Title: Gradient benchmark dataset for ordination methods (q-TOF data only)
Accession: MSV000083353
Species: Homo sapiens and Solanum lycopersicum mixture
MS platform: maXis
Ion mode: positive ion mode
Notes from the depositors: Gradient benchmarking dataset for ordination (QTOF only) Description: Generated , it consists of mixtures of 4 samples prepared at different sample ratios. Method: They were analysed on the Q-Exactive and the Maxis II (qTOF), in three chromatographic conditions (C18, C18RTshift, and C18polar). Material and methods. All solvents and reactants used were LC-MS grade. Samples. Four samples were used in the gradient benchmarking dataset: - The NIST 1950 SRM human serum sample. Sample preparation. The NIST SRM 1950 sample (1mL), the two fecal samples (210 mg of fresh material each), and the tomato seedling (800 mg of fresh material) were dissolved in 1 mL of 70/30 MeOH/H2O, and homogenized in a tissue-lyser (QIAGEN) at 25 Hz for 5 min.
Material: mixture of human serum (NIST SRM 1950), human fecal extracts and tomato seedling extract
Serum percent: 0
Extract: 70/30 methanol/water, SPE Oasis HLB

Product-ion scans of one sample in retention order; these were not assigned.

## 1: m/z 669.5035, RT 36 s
Mid [5 to 25%]	248.9255 271.9407 477.9857 540.0076 603.0103 603.0438 621.9385 623.0350
High [over 25%]	602.0252 622.0289

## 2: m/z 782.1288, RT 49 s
Mid [5 to 25%]	145.0830 161.1061 622.0290
High [over 25%]	144.0797

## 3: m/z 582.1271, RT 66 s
High [over 25%]	107.0498 139.0333 147.0437 231.0637 257.0412 271.0623 273.0770 285.0671 287.0623 295.0518 313.0711 347.0540 409.0907 410.0929 431.0812 433.0862 449.0784 558.0093

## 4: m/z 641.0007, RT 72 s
Low [up to 5%]	205.0872 337.2077 351.9817 540.0039 601.9164 604.0089
Mid [5 to 25%]	125.9901 147.0450 455.9799 518.0049 542.0116 562.0089 563.0111 582.0030 585.1390 603.0259 622.0450
High [over 25%]	602.0252

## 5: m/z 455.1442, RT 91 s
Low [up to 5%]	171.0758 181.0622 240.0766 361.0988
Mid [5 to 25%]	107.0490 200.0730 239.0684 255.0646 349.0999
High [over 25%]	199.0750

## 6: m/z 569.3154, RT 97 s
Low [up to 5%]	133.0618 345.0379 490.0204
High [over 25%]	569.3160

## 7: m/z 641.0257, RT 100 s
Low [up to 5%]	222.0975 283.8741 457.9945 563.0112 639.3601
Mid [5 to 25%]	222.1139 455.9861 518.0102 540.0098 562.0093 582.0218 603.0287 622.3277
High [over 25%]	602.0244

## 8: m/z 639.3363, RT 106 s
Mid [5 to 25%]	150.0907 220.1545 291.1664 294.1860 401.2120 455.9895 457.2744 540.0089 542.0151 562.0044 582.0171 603.0202 621.3320
High [over 25%]	219.1467 222.1128 293.1866 602.0240 639.3389

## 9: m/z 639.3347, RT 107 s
Mid [5 to 25%]	150.0932 165.0556 220.1523 222.0722 223.1199 291.1722 292.1716 440.2589 455.9874 457.2745 517.9966 582.0232 621.3333
High [over 25%]	219.1522 222.1122 293.1905 602.0199 639.3387

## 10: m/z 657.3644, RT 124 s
Low [up to 5%]	175.0744 222.1107 232.0819 295.1224 371.9571 602.0178
High [over 25%]	657.3657

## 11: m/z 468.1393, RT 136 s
Mid [5 to 25%]	136.0763 273.0934 297.0823 328.0799 360.0804 360.1049 377.0776 377.1242 393.0920 414.1054 430.0946 435.1134 450.0663 451.1322
High [over 25%]	432.1150 433.1161 450.1314 468.1451

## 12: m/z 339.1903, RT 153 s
Low [up to 5%]	96.9389 164.0420 172.0443 202.1211 217.0652 231.0546 243.0604
Mid [5 to 25%]	137.0797 165.0744 182.0804
High [over 25%]	136.0747 164.0708

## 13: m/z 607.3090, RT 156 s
Mid [5 to 25%]	123.0428 135.0917 164.0378 189.1403 196.0922 207.1478 221.1292 223.1111 291.1762 294.1905 339.2191 340.2218 417.1728
High [over 25%]	163.0413 222.1108 293.1871 427.2712 428.2745

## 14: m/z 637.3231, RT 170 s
Low [up to 5%]	163.0398 301.1196 345.1353 468.2560
Mid [5 to 25%]	271.1468 345.1765 469.2545 470.2459 512.2459 513.2421 602.0199 637.3231
High [over 25%]	343.1655 344.1728

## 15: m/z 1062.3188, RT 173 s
Mid [5 to 25%]	148.0481 212.1093 293.1019 362.1053 418.1249 430.1319 447.1274 609.1826 770.2429 771.2455 901.2871 902.2762
High [over 25%]	147.0444 428.1156 446.1223 608.1794 900.2770 1062.3253

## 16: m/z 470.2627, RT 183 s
Low [up to 5%]	180.0968 194.0751 303.1717 344.1658
Mid [5 to 25%]	126.0886 166.0861 272.1517 285.1592 346.1818
High [over 25%]	345.1805 470.2648

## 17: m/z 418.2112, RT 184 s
Low [up to 5%]	249.1382
Mid [5 to 25%]	235.1237 295.1407
High [over 25%]	294.1349

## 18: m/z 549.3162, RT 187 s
Mid [5 to 25%]	87.0459 89.0606 134.0906 178.1162 199.0973 201.1046 221.1364 239.1489 255.0929 265.1663 287.1438 349.1821 479.2519 481.2627 494.0029 525.2842
High [over 25%]	133.0851 177.1114

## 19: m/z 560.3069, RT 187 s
Low [up to 5%]	144.0767
Mid [5 to 25%]	133.0851 177.1113 557.3009 557.8075
High [over 25%]	558.3769 560.3097

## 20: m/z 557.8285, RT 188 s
Mid [5 to 25%]	137.0970 174.0727 187.0373 240.1218 251.0741 255.1239 265.1629 277.0922 321.1257 347.1430 391.2032 396.3250 445.7413 514.3386 523.1433
High [over 25%]	89.0591 133.0854 177.1096

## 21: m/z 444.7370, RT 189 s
Low [up to 5%]	98.0960 271.2054 396.3212 444.7373
Mid [5 to 25%]	400.3523
High [over 25%]	398.3421 399.3455

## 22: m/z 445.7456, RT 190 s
Low [up to 5%]	273.2222 400.3500
Mid [5 to 25%]	98.0965 431.3319
High [over 25%]	398.3412 399.3444 430.3301 445.7479

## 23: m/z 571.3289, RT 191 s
Mid [5 to 25%]	89.0616 131.0688 134.0877 144.0775 175.0927 202.1050 221.1395 229.0494 251.0871 331.1677 375.1967 398.3405 419.2307 435.2150 523.2770 525.2830
High [over 25%]	133.0851 177.1107

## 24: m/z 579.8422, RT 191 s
Mid [5 to 25%]	89.0612 166.0889 178.1156 188.0994 221.1373 243.1195 283.1796 309.1870 349.0965 399.3430 523.2750 561.3961
High [over 25%]	133.0850 144.0744 177.1122 255.2125 398.3401 560.3938

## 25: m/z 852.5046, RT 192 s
Mid [5 to 25%]	850.4940
High [over 25%]	852.5094

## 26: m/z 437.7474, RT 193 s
Mid [5 to 25%]	85.0305 98.0984 129.0601 133.0633 142.9978 173.1332 185.0355 209.0769 209.1280 215.1791 229.0511 339.2223 373.1980 380.3301 400.3498
High [over 25%]	398.3396 399.3436 437.7534

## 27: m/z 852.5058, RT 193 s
Mid [5 to 25%]	850.4939
High [over 25%]	852.5104

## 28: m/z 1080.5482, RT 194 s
Mid [5 to 25%]	854.5145
High [over 25%]	852.5090 853.5132

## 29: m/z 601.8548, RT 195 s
Mid [5 to 25%]	89.0606 123.0425 131.0654 134.0887 166.0881 178.1144 228.0458 283.1709 331.1897 337.1961 339.2186 350.1965 435.2251 595.3315
High [over 25%]	133.0851 144.0772 177.1111 221.1370

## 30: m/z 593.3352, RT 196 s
Low [up to 5%]	89.0605 126.0886 134.0918 347.1879
Mid [5 to 25%]	166.0858 177.1112 180.1017 316.1130 343.1657 346.1859 471.2696
High [over 25%]	133.0853 344.1718 345.1810 468.2482 469.2515 470.2646 593.3319

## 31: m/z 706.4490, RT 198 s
Mid [5 to 25%]	704.4372
High [over 25%]	706.4509

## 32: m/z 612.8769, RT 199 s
Mid [5 to 25%]	102.0702 131.0709 166.0908 175.0978 178.1149 221.1357 222.1378 224.1068 283.1752 287.1483 419.2287 435.2148 525.2880 595.3276 611.3239
High [over 25%]	89.0602 133.0865 177.1131

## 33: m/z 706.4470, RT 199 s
Low [up to 5%]	149.0584 180.0987 602.0311 704.3030
Mid [5 to 25%]	704.4351
High [over 25%]	706.4521

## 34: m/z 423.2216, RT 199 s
Mid [5 to 25%]	150.0889 163.0299 177.1121 189.0404 196.0854 208.0564 222.1107 235.1192 252.0766 297.1481 321.1266 339.2198
High [over 25%]	207.0530 233.0694 251.0816 277.0916 295.1441 296.1478

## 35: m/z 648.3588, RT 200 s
Low [up to 5%]	89.0596 133.0847 144.0768 166.0892 177.1115 188.1049 221.1393 645.3558 645.8541 646.3580
High [over 25%]	648.3616

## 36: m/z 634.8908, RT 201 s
Low [up to 5%]	117.0896 146.0950 178.1146 265.1649 287.1482 479.2506
Mid [5 to 25%]	131.0721 134.0901 144.0771 175.0959 199.0969 221.1388 239.1502 283.1776 525.2845
High [over 25%]	89.0587 133.0856 177.1111

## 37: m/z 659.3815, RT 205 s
Mid [5 to 25%]	89.0604 102.0683 117.0901 134.0896 166.0880 178.1146 188.1031 243.1207 265.1662 283.1724 287.1515 437.2322 613.3385 657.3615
High [over 25%]	133.0853 144.0758 177.1121 221.1374

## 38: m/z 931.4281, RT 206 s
Low [up to 5%]	220.1512 383.2009 641.3451
Mid [5 to 25%]	147.0457 219.1482 291.1699 293.1013 294.1905 439.2684 440.2626 457.2851 622.3285 640.3476
High [over 25%]	222.1120 293.1839 621.3307 639.3396 931.4339

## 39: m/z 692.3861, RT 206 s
Low [up to 5%]	89.0584 133.0855 144.0775 166.0904 177.1119 188.1034 221.1379 689.3818 689.8807 690.3884
High [over 25%]	692.3885

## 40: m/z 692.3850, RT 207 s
Low [up to 5%]	89.0594 133.0854 144.0774 166.0902 177.1116 188.1031 210.1149 221.1404 689.3826 689.8821 690.3886
High [over 25%]	692.3876

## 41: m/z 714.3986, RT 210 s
Low [up to 5%]	89.0588 133.0852 144.0774 166.0901 177.1114 188.1023 210.1160 221.1395 711.3933 711.8942 712.3988
High [over 25%]	714.4008

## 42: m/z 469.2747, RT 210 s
Mid [5 to 25%]	89.0594 124.0820 131.0689 134.0895 146.0908 199.0955 217.1039 221.1387 283.1729 305.1574 349.1829 375.1979 435.2163 437.2293 438.2438
High [over 25%]	133.0850 177.1133 393.2082

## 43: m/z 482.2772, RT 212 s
Mid [5 to 25%]	102.0674 124.0821 199.0930 221.1386 233.0708 251.0808 277.0949 287.1501 305.1566 331.1755 349.1818 375.1992 479.2424
High [over 25%]	89.0590 133.0853 177.1114 393.2087 437.2361

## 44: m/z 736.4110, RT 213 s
Low [up to 5%]	89.0602 133.0851 144.0773 166.0906 177.1122 188.1021 210.1177 221.1388 232.1278 733.4097 733.9099 734.4142 734.9092
High [over 25%]	736.4144

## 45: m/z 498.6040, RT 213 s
Mid [5 to 25%]	89.0606 144.0768 166.0909 196.0845 207.0541 218.0979 221.1401 233.0702 240.1126 251.0823 321.1220 481.2580
High [over 25%]	133.0860 177.1121 277.0941 496.5995 496.9367 498.6051

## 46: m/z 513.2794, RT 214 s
Low [up to 5%]	89.0598 138.0331 182.0581 207.0544 218.0982 221.1369 496.6034
Mid [5 to 25%]	133.0852 144.0773 166.0906 177.1124 233.0705 251.0797 277.0979
High [over 25%]	511.2764 511.6109 513.2814

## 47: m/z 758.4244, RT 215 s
Low [up to 5%]	89.0588 133.0854 144.0767 166.0904 177.1122 188.1027 210.1166 221.1383 755.4200 755.9219 756.4255
High [over 25%]	758.4269

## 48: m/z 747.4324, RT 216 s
Low [up to 5%]	175.0963 283.1750
Mid [5 to 25%]	89.0600 117.0923 131.0715 134.0890 144.0741 178.1175 180.1010 188.1008 199.0967 239.1503 265.1656 309.1857 701.4031
High [over 25%]	133.0854 177.1128 221.1371

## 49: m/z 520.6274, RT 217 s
Mid [5 to 25%]	102.0679 131.0689 139.0516 152.0598 166.0897 174.0714 188.1022 196.0853 210.1145 277.0965 331.1716 393.2083 481.2610
High [over 25%]	89.0591 133.0852 144.0771 177.1116 221.1367

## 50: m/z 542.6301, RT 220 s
Low [up to 5%]	89.0593 188.1033 210.1170 221.1383 233.0696 251.0791 277.0963 525.9520 526.2885
Mid [5 to 25%]	133.0849 144.0768 166.0904 177.1117
High [over 25%]	540.6265 540.9615 542.6326

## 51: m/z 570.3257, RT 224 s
Mid [5 to 25%]	147.0381 210.1161 233.0698 277.0970
High [over 25%]	89.0590 133.0851 144.0778 166.0904 177.1114 188.1032 221.1385

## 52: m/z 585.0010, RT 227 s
Mid [5 to 25%]	89.0587 124.0796 146.0933 175.0966 178.1142 210.1162 221.1393 481.2598 558.0168 569.3122
High [over 25%]	133.0852 144.0775 166.0905 177.1118 188.1036

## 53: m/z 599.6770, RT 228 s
Mid [5 to 25%]	210.1169 221.1393 232.1266 277.0954
High [over 25%]	89.0607 133.0849 144.0766 166.0905 177.1117 188.1031

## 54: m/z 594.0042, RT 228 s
Mid [5 to 25%]	89.0596 131.0665 152.0602 174.0737 175.0953 196.0849 210.1131 283.1723 393.2078 481.2611 507.2811 569.3152
High [over 25%]	133.0853 144.0768 166.0901 177.1119 188.1033 221.1381

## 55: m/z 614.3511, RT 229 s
Mid [5 to 25%]	178.1147 199.0946 232.1292 277.0990 375.1991
High [over 25%]	89.0599 133.0851 144.0775 166.0897 177.1124 188.1032 210.1163 221.1359

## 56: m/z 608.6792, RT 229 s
Mid [5 to 25%]	89.0595 124.0806 134.0892 174.0705 178.1147 196.0847 210.1167 232.1292 283.1772 287.1464 435.2177 481.2625
High [over 25%]	133.0851 144.0769 166.0897 177.1120 188.1024 221.1382

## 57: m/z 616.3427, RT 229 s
Low [up to 5%]	89.0597 210.1180 221.1380 232.1273 254.1419 375.1981
Mid [5 to 25%]	133.0851 144.0766 166.0906 177.1122 188.1036 614.0051 614.3377 614.6744
High [over 25%]	616.3441

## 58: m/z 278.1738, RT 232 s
Mid [5 to 25%]	103.0542 133.0644 147.0827 149.0207 154.1229 169.1397 175.0775 193.0877 194.0874 203.0871 260.1686
High [over 25%]	86.0970 112.0751 123.0435 131.0487 149.0598 168.1383 278.1723

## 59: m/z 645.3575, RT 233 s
Low [up to 5%]	89.0603 199.0915 210.1168 232.1290 254.1402 277.0935 437.2325
Mid [5 to 25%]	133.0850 144.0775 166.0893 177.1116 188.1025 221.1378 643.3599 643.6907
High [over 25%]	645.3596

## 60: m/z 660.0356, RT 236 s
Mid [5 to 25%]	89.0603 131.0692 144.0778 199.0908 210.1168 221.1369 232.1273 283.1762 287.1422 602.0200 613.3243 658.0306 658.3682
High [over 25%]	133.0858 166.0897 177.1132 188.1042 660.0363

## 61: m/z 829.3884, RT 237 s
Low [up to 5%]	120.0784 282.1127 312.2053 474.2036 723.3475
Mid [5 to 25%]	146.0597 251.1580 293.1284 310.1926 338.1835 356.1976 829.3901
High [over 25%]	250.1545

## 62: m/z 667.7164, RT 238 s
Mid [5 to 25%]	88.0453 102.0714 124.0801 131.0662 155.1001 178.1173 188.0982 283.1749 293.0825 419.2221 481.2483 525.2912 623.0438
High [over 25%]	89.0581 133.0867 177.1113 221.1381 622.0414

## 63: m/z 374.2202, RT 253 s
Low [up to 5%]	206.0871 222.1072 236.1270
Mid [5 to 25%]	220.1005 221.1099 251.1479
High [over 25%]	235.1225 249.1385 250.1447

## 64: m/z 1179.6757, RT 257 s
Mid [5 to 25%]	203.1787 247.1712 451.2824 471.3082 482.2980 499.3027
High [over 25%]	187.1494 201.1642 391.2990 409.3106 419.2921 435.2873 437.3048 438.3060 453.3003 455.3148 456.3185 481.2952

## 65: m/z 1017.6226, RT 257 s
Mid [5 to 25%]	199.1476 456.3174 471.3074 483.3077
High [over 25%]	187.1474 201.1613 203.1791 259.1696 391.2981 409.3078 419.2957 435.2889 437.3055 438.3084 451.2821 453.2962 455.3144 481.2927

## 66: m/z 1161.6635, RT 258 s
Mid [5 to 25%]	173.1317 259.1669 436.2935 454.3044 465.3013
High [over 25%]	187.1488 201.1656 235.1321 391.3001 409.3111 419.2915 435.2892 437.3026 438.3050 453.2965 455.3132 456.3218 481.2966

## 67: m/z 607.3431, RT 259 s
Low [up to 5%]	107.0458 180.0981 227.1350 273.2233 293.1866 301.1601 302.1556 317.0530 493.2731 589.3174
Mid [5 to 25%]	168.1012 331.2219 480.1329
High [over 25%]	315.0504 316.0532

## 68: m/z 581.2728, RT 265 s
Low [up to 5%]	137.0588 177.0593 202.1023 231.1010 237.1526 240.1620 271.1262 290.2916 508.2411 522.2637 537.2982 540.2653 547.3278 553.2946 563.2678
Mid [5 to 25%]	422.2454 539.2691
High [over 25%]	581.2767

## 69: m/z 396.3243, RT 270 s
Low [up to 5%]	98.0965
High [over 25%]	396.3253

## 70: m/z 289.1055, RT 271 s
Low [up to 5%]	109.0346 121.0350 149.0644 160.0804
Mid [5 to 25%]	107.0480 123.0466 133.0651 161.0727 171.0841 181.0842 188.0793 199.0731 201.0956 216.1002 243.0853
High [over 25%]	151.0383 187.0746 244.0933

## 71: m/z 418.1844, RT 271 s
Low [up to 5%]	131.0674 187.0735 243.0869 287.1148
Mid [5 to 25%]	245.0981 290.1305
High [over 25%]	130.0645 244.0959 289.1298

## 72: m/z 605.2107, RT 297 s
Low [up to 5%]	126.0907 479.1259 482.1363 605.2143
Mid [5 to 25%]	315.0519 481.1315
High [over 25%]	480.1290

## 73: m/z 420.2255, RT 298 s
Low [up to 5%]	161.1322 251.1241 255.1506 318.1320
Mid [5 to 25%]	131.0752 167.0916 180.1029 181.1060 199.1199 235.1150 280.1157 294.1339 361.1903 417.3534
High [over 25%]	130.0635 166.0872 295.1430 296.1469

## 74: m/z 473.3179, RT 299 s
Mid [5 to 25%]	111.1180 123.1116 137.1046 147.1147 149.1308 165.0815 173.1299 179.1027 189.1050 197.0769 201.1642 208.1016 219.1751 251.1861 257.1523 277.1524 471.3243
High [over 25%]	473.3241
